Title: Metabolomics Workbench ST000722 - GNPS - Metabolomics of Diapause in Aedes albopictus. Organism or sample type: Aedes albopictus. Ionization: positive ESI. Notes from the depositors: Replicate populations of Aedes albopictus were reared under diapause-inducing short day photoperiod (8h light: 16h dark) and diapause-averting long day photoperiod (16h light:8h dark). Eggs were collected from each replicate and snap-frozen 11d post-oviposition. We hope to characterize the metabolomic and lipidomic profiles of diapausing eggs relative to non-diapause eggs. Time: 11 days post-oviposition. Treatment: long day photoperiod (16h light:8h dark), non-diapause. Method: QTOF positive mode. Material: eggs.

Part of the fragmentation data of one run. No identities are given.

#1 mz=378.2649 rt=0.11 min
83.0868 (11), 88.1132 (3), 100.1122 (100), 123.0800 (3), 199.1093 (3), 214.9483 (4), 218.0607 (2), 236.0692 (3), 255.9833 (4), 256.9656 (21), 257.9652 (10), 261.0356 (3), 262.0532 (3), 262.2554 (4), 268.9851 (5), 279.0991 (5), 284.9719 (4), 337.2975 (4), 343.1794 (3), 343.2485 (5), 361.1837 (5), 378.2602 (88)

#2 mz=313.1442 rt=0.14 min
65.0389 (4), 91.0541 (84), 121.0252 (4), 149.0229 (100), 170.1205 (3), 181.0801 (2), 205.0838 (41), 239.0735 (10), 253.0644 (2), 295.2031 (3), 295.2304 (3), 296.1969 (5), 313.1432 (73)

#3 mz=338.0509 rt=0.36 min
71.0375 (25), 73.0338 (7), 83.0869 (5), 88.0629 (26), 90.0593 (5), 105.0895 (7), 124.0389 (4), 141.0649 (6), 165.0728 (10), 177.0416 (100), 179.0384 (93), 194.0692 (4), 230.0494 (6), 232.0438 (10), 283.0443 (8), 285.0473 (16), 303.2162 (25), 308.0860 (4), 321.1508 (4), 321.1880 (4), 321.2230 (29), 323.1159 (9)

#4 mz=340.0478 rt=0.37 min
71.0384 (8), 73.0357 (4), 88.0637 (12), 90.0604 (7), 107.0859 (4), 126.0367 (5), 143.0639 (3), 177.0418 (36), 179.0393 (100), 181.0358 (42), 196.0667 (7), 198.0615 (4), 232.0424 (6), 234.0368 (7), 249.0759 (3), 285.0448 (9), 287.0410 (15), 305.1685 (5), 306.0273 (3), 323.1489 (5), 323.1821 (8), 340.0483 (5)

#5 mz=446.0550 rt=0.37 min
104.0716 (10), 104.1095 (14), 124.9972 (15), 133.0902 (8), 177.0401 (23), 179.0404 (21), 181.0301 (18), 232.0388 (9), 240.0963 (23), 258.1101 (23), 265.1231 (19), 266.0924 (22), 274.1552 (15), 285.0488 (24), 287.0394 (12), 287.0508 (8), 292.1591 (100), 338.0474 (31), 340.0302 (12), 393.0656 (8), 428.7719 (18), 429.2342 (43)

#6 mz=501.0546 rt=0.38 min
112.8958 (55), 114.8927 (56), 207.0115 (73), 229.1493 (27), 246.7780 (66), 246.7926 (26), 248.7844 (75), 249.0580 (23), 288.7547 (15), 307.0419 (26), 320.7195 (58), 365.1016 (100), 368.9244 (23), 377.1130 (23), 381.0754 (78), 383.0744 (35), 383.0952 (23), 392.9061 (23), 465.1046 (57), 465.1533 (25), 465.1743 (19), 501.0473 (30)

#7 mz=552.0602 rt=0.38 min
112.8926 (95), 114.8927 (78), 165.9728 (78), 184.0752 (41), 225.9887 (100), 241.9967 (52), 248.7797 (67), 257.9964 (49), 261.9344 (49), 286.7598 (41), 291.9818 (52), 299.8596 (42), 318.7165 (49), 381.0749 (47), 435.9680 (51), 454.1983 (52), 454.2254 (52), 455.1781 (77), 498.7324 (95), 516.1022 (41), 534.3301 (56), 535.1200 (70)

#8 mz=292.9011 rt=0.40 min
98.9220 (3), 112.8951 (100), 136.9398 (13)

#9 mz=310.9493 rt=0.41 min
112.8950 (32), 114.8927 (100), 136.9390 (22), 138.9378 (6), 210.8749 (5), 212.8700 (34), 212.9705 (30), 234.9163 (7), 236.9141 (4), 251.0305 (3), 310.9501 (7)

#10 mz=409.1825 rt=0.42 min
112.8950 (24), 114.8926 (48), 136.9395 (23), 138.9379 (4), 210.8724 (8), 212.8694 (29), 212.9704 (27), 234.9170 (12), 236.9137 (3), 308.8492 (15), 310.8475 (100), 310.9485 (13), 311.1286 (4), 409.1837 (84)

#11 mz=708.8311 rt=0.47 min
136.9398 (19), 218.9429 (12), 234.9169 (42), 316.9198 (52), 332.8939 (53), 414.8998 (35), 425.1389 (3), 430.8734 (7), 512.8742 (77), 513.0250 (2), 528.8521 (12), 610.8540 (92), 610.9949 (2), 708.8300 (100)

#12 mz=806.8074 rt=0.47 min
136.9386 (7), 176.8716 (4), 218.9447 (6), 234.9172 (27), 316.9207 (27), 332.8955 (51), 414.8969 (30), 430.8668 (12), 512.8738 (60), 528.8514 (32), 610.8552 (76), 626.8218 (43), 648.7853 (3), 708.7383 (2), 708.8090 (11), 708.8457 (14), 708.8828 (4), 708.9387 (3), 708.9946 (4), 746.7610 (5), 776.7941 (2), 806.8105 (100)

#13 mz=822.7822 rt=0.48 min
136.9392 (8), 234.9178 (31), 236.9200 (3), 331.0871 (3), 332.8969 (81), 430.8684 (28), 430.9188 (3), 431.0204 (4), 472.8708 (3), 481.1898 (3), 528.8511 (79), 529.0819 (4), 549.4892 (8), 626.8221 (100), 626.9977 (4), 664.7640 (8), 724.7974 (13), 724.9297 (4), 725.0095 (4), 762.6563 (3), 762.7615 (4), 822.7816 (85)

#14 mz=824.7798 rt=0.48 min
176.8778 (14), 234.9174 (34), 236.9152 (21), 332.8903 (56), 334.8945 (53), 372.8326 (18), 430.8754 (14), 432.8756 (28), 528.8491 (28), 530.8433 (74), 568.7911 (31), 626.8392 (44), 628.7483 (21), 628.8050 (27), 628.8359 (100), 666.7516 (16), 666.7889 (21), 724.8224 (14), 726.7208 (23), 726.8162 (25), 764.7457 (61), 824.7728 (97)

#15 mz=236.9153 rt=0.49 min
136.9390 (51), 138.9375 (100), 176.8755 (9), 236.9149 (41)

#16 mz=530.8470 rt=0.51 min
112.8948 (10), 136.9391 (61), 138.9377 (25), 176.8743 (72), 192.9031 (7), 234.9158 (60), 236.9152 (57), 253.1017 (8), 290.8798 (13), 327.1176 (7), 332.9018 (36), 334.8930 (100), 372.8277 (37), 432.8545 (14), 432.8787 (15), 433.0007 (9), 433.1023 (8), 433.1253 (7), 470.8083 (48), 470.9371 (8), 486.8221 (7), 530.8439 (81)

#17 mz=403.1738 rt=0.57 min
59.0626 (5), 69.0376 (6), 88.1104 (6), 91.0529 (4), 105.0711 (4), 111.0426 (5), 113.0592 (9), 119.0477 (100), 129.0572 (6), 147.0648 (9), 152.1099 (7), 185.0777 (3), 249.1123 (8), 265.1045 (40), 267.1185 (12), 283.1165 (87), 304.9429 (4), 305.1468 (7), 343.0546 (3), 385.1552 (14), 385.1795 (8), 385.2068 (8)

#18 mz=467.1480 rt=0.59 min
196.1288 (1), 254.2640 (1), 261.0553 (3), 369.2005 (1), 385.1736 (1), 407.0818 (1), 409.1707 (5), 467.1482 (100)

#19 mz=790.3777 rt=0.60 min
105.0701 (4), 121.0644 (3), 267.1215 (6), 281.1018 (2), 369.1725 (3), 387.1801 (100), 404.2073 (58), 414.2206 (6), 415.2209 (9), 453.1586 (3), 605.5366 (3), 605.5569 (6), 790.3883 (30)

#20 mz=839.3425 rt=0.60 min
425.1365 (28), 453.1674 (100), 839.3434 (16)

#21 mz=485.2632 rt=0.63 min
71.0614 (100), 99.0941 (4), 124.9904 (4), 365.0930 (5), 399.1719 (20), 425.1259 (6), 425.1464 (5), 443.2318 (53)

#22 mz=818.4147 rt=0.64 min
119.0838 (10), 135.0798 (3), 281.1371 (5), 387.1790 (22), 404.2075 (14), 415.2103 (100), 432.2365 (59), 453.1646 (2), 547.4703 (3), 818.4106 (39)

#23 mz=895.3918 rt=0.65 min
453.1665 (100), 481.1875 (86), 895.3917 (43)

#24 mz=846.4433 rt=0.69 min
119.0856 (8), 281.1388 (5), 415.2125 (100), 432.2387 (61), 846.4449 (38)

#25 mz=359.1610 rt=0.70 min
59.0612 (6), 88.1134 (2), 255.1628 (4), 256.1644 (3), 257.1568 (4), 257.9731 (2), 277.0804 (3), 298.1941 (4), 301.1442 (7), 306.2040 (4), 306.2499 (4), 324.1816 (3), 324.2150 (3), 324.2339 (2), 324.2621 (11), 341.2122 (39), 341.2811 (3), 342.1028 (28), 342.2068 (2), 342.2647 (15), 343.2046 (3), 359.1632 (100)

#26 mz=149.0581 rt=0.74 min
51.0259 (5), 65.0402 (80), 77.0395 (33), 80.0269 (2), 93.0345 (44), 105.0326 (48), 121.0287 (100), 149.0585 (75)

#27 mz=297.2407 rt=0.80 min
93.0718 (3), 109.1037 (4), 121.0299 (3), 122.0333 (4), 135.1138 (3), 149.0227 (100), 149.1326 (4), 150.0258 (95), 176.1028 (4), 183.1375 (22), 205.0886 (7), 206.0906 (29), 237.1151 (3), 237.1612 (4), 251.2399 (9), 256.2708 (3), 261.2103 (4), 261.2242 (5), 279.1915 (4), 279.2321 (64), 280.1620 (42), 297.2400 (55)

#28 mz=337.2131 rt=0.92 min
59.0625 (73), 93.0770 (2), 175.1105 (2), 203.1102 (2), 221.1196 (4), 279.0815 (3), 279.1003 (3), 279.1138 (2), 319.1896 (2), 337.2133 (100)

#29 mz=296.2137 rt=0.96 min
121.0257 (3), 149.0223 (100), 205.0868 (15), 223.1216 (5), 279.1589 (21), 296.2173 (4)

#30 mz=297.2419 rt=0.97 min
69.0712 (3), 81.0734 (3), 107.0863 (4), 109.0956 (6), 121.0266 (3), 122.0287 (3), 135.1098 (7), 149.0227 (87), 150.0260 (100), 183.1456 (7), 205.0822 (13), 206.0864 (23), 206.0983 (6), 223.1230 (5), 224.1226 (4), 233.2219 (8), 237.1206 (4), 251.2410 (5), 261.2242 (7), 279.2329 (35), 280.1609 (51), 280.2562 (9)

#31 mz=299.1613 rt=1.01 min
67.0556 (2), 81.0667 (2), 96.9491 (2), 98.9732 (2), 130.9382 (6), 147.1214 (3), 156.0976 (2), 161.1308 (3), 179.1747 (2), 180.9721 (2), 187.0013 (14), 203.1861 (2), 211.1624 (2), 226.1547 (2), 239.1320 (9), 240.2359 (2), 243.0607 (7), 245.2227 (8), 263.2251 (2), 263.2426 (3), 281.2514 (19), 299.1618 (100)

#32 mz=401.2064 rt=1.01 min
59.0624 (53), 88.1121 (11), 89.1145 (3), 231.2656 (1), 300.1661 (4), 319.1066 (2), 341.0918 (3), 360.2256 (2), 383.2543 (1), 384.2524 (1), 401.2115 (100)

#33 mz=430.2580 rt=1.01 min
88.0762 (3), 88.1122 (64), 100.1103 (1), 115.0745 (5), 125.0992 (2), 230.2558 (1), 250.1699 (6), 268.2556 (1), 268.2683 (3), 269.2629 (5), 333.2942 (7), 349.2445 (3), 350.3347 (4), 372.3347 (3), 377.2599 (3), 377.3093 (3), 413.2259 (8), 413.3121 (5), 430.2610 (100)

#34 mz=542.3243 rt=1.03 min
184.0731 (51), 230.2476 (13), 524.3182 (4), 542.3257 (100)

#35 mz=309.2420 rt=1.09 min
67.0596 (2), 81.0734 (6), 93.0717 (8), 109.0969 (1), 121.0974 (2), 125.0927 (3), 130.0511 (5), 135.1214 (13), 147.0810 (13), 147.1183 (16), 149.1326 (3), 161.1282 (7), 175.1034 (7), 193.1176 (2), 249.0379 (20), 249.1718 (14), 249.1818 (4), 277.1758 (9), 277.2172 (48), 291.2278 (33), 292.2579 (2), 309.2391 (100)

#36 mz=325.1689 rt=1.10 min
59.0633 (7), 149.0907 (3), 149.1299 (2), 150.0266 (5), 264.3160 (4), 265.1468 (100), 275.1961 (6), 293.1880 (2), 293.2145 (17), 307.2194 (2), 307.2817 (2), 325.1662 (16)

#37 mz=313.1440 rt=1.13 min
91.0534 (73), 121.0258 (2), 149.0214 (100), 205.0854 (26), 239.0704 (7), 313.1433 (47)

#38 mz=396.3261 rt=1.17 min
85.0286 (4), 88.1111 (4), 89.0588 (5), 118.0835 (4), 118.1213 (5), 133.0844 (9), 149.0257 (4), 161.1362 (2), 177.1092 (7), 229.2131 (2), 239.1548 (22), 250.0301 (4), 262.0464 (5), 280.2484 (4), 282.2130 (4), 337.2503 (7), 378.2940 (4), 379.3063 (100)

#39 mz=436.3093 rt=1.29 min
71.0896 (8), 85.1011 (2), 89.0636 (4), 121.0731 (4), 123.0817 (2), 127.1547 (4), 147.0764 (5), 165.0929 (8), 217.0497 (7), 291.2300 (5), 364.7195 (15), 377.1214 (36), 377.2058 (10), 383.3352 (8), 401.2050 (4), 418.2990 (2), 419.3172 (4), 427.7961 (68), 428.3026 (6), 436.3107 (100)

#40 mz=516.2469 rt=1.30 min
104.1066 (10), 146.9819 (8), 179.9806 (4), 311.2577 (11), 319.1971 (4), 455.1846 (36), 457.2317 (100), 473.2035 (8), 514.6032 (2), 516.2420 (89)

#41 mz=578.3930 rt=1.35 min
184.0725 (28), 502.3327 (3), 518.2418 (3), 520.3371 (100), 578.3914 (17)

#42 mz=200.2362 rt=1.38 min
54.9888 (7), 56.9678 (2), 57.0742 (3), 71.9539 (5), 72.0823 (2), 98.9752 (100), 140.0003 (21), 158.1248 (4), 158.9952 (10), 159.0297 (16), 165.0906 (2), 200.2354 (92)

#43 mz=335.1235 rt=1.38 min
149.0235 (100), 180.1577 (11), 200.1757 (18), 256.9539 (26), 256.9651 (20), 299.2025 (7), 317.2527 (34)

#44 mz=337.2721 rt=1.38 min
59.0625 (100), 201.0451 (4), 279.1003 (5), 337.2718 (45)

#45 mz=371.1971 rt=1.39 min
59.0621 (67), 90.0595 (2), 100.1104 (3), 129.0542 (5), 251.1768 (3), 251.1936 (1), 293.2051 (2), 353.1767 (5), 353.2590 (10), 353.3213 (3), 354.2880 (12), 354.2995 (19), 354.3554 (5), 355.0660 (19), 371.1943 (100)

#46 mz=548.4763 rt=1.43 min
89.0597 (1), 133.0883 (1), 166.0923 (1), 184.0745 (1), 196.1348 (1), 214.1462 (1), 248.2033 (1), 291.2277 (1), 292.2358 (1), 293.2369 (1), 335.3431 (6), 404.2393 (1), 405.2370 (2), 531.3800 (14), 548.4784 (100)

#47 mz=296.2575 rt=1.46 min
121.0294 (4), 149.0229 (100), 205.0858 (20), 279.1566 (33), 296.2558 (6)

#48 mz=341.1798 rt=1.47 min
59.0627 (2), 91.0579 (5), 119.0869 (1), 129.0954 (1), 152.0603 (5), 165.0666 (2), 165.0895 (1), 205.0524 (3), 223.1476 (2), 229.0314 (2), 229.0434 (3), 245.0994 (2), 245.2287 (1), 247.0493 (2), 251.0453 (2), 268.2461 (2), 285.1154 (4), 323.2317 (6), 323.2546 (3), 323.2825 (1), 324.2272 (1), 341.1778 (100)

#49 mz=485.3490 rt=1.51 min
59.0603 (9), 71.0619 (3), 88.1141 (10), 89.0607 (9), 89.1152 (4), 133.0881 (12), 177.1153 (6), 209.1186 (4), 267.1679 (7), 272.1705 (4), 291.2303 (11), 299.1976 (3), 301.1355 (4), 301.2788 (3), 359.2057 (13), 359.2167 (4), 365.1361 (7), 425.1543 (100), 425.2019 (6), 467.3437 (4), 467.3978 (4), 476.8430 (32)

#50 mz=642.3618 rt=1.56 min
140.0726 (1), 152.0741 (1), 188.0887 (3), 206.0947 (1), 220.0369 (5), 250.0507 (1), 268.0567 (3), 286.0652 (1), 286.0766 (1), 304.0818 (3), 304.0998 (1), 339.2912 (36), 540.3079 (8), 558.3178 (19), 569.3799 (1), 582.2778 (3), 588.3312 (2), 606.3439 (8), 624.3507 (12), 624.3834 (2), 642.3640 (100)

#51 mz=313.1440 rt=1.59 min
65.0382 (3), 81.0680 (3), 83.0848 (5), 91.0536 (82), 121.0252 (7), 142.0853 (7), 149.0209 (100), 157.0778 (3), 185.1411 (3), 205.0842 (25), 239.0700 (9), 239.2371 (4), 243.1450 (3), 245.2357 (3), 253.1990 (9), 253.2651 (4), 263.2384 (10), 281.2486 (23), 295.1875 (22), 295.2233 (3), 295.2580 (8), 313.1432 (69)

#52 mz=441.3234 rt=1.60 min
89.1077 (2), 165.0908 (1), 187.0723 (4), 280.1985 (5), 293.1741 (8), 315.1758 (4), 315.1920 (5), 381.1884 (2), 381.2352 (4), 381.2751 (1), 423.1889 (1), 423.2679 (5), 423.3080 (1), 441.3187 (100)

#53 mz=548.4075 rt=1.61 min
293.1770 (60), 293.9981 (2), 294.1803 (57), 311.1926 (1), 335.3440 (3), 531.3712 (3), 531.3856 (1), 548.4051 (100)

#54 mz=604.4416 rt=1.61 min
59.0624 (1), 104.1069 (2), 146.9804 (3), 177.1155 (2), 236.1253 (2), 261.2213 (2), 297.1749 (4), 305.2417 (3), 315.1908 (2), 391.3347 (5), 441.3298 (3), 447.2699 (5), 485.2444 (5), 485.2716 (5), 519.3251 (2), 528.3582 (2), 544.3347 (28), 546.3347 (3), 546.3596 (3), 569.3824 (2), 587.4192 (23), 604.4435 (100)

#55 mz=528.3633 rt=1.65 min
86.0979 (1), 131.0075 (1), 240.1017 (1), 289.2711 (1), 339.2892 (15), 345.2977 (6), 387.2863 (1), 431.1821 (1), 469.2900 (28), 492.2398 (2), 528.3641 (100)

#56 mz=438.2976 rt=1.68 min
59.0666 (2), 85.1030 (3), 133.0800 (5), 239.1493 (10), 261.0399 (2), 277.2006 (100), 295.2117 (7), 304.2217 (5), 318.2288 (9), 337.2260 (20), 337.2639 (24), 378.1156 (4), 378.1595 (4), 378.3022 (4), 379.2159 (10), 379.2347 (9), 397.2831 (8), 421.3556 (38), 438.2933 (89)

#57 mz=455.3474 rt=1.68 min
283.2782 (6), 313.2742 (18), 314.2765 (100), 394.2396 (6), 395.2717 (3), 437.2847 (22), 455.3458 (5)

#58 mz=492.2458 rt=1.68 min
161.9715 (1), 179.9765 (1), 251.0411 (2), 251.0558 (3), 307.1101 (11), 339.2985 (1), 363.1702 (16), 372.1576 (1), 375.1519 (1), 411.1140 (1), 419.2369 (12), 431.1826 (7), 431.2111 (1), 436.2230 (2), 449.1780 (1), 449.2111 (12), 451.1639 (4), 451.1887 (3), 457.2848 (1), 475.1946 (1), 475.2975 (27), 492.2464 (100)

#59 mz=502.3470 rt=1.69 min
120.9658 (13), 164.0082 (22), 339.2899 (69), 361.2741 (8), 405.3554 (3), 441.2391 (2), 443.2736 (10), 459.2491 (100), 485.3452 (4)

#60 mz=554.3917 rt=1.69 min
184.0721 (12), 299.1969 (5), 300.1983 (4), 457.2016 (10), 478.3327 (5), 496.3401 (100), 518.2570 (10), 554.3935 (21)
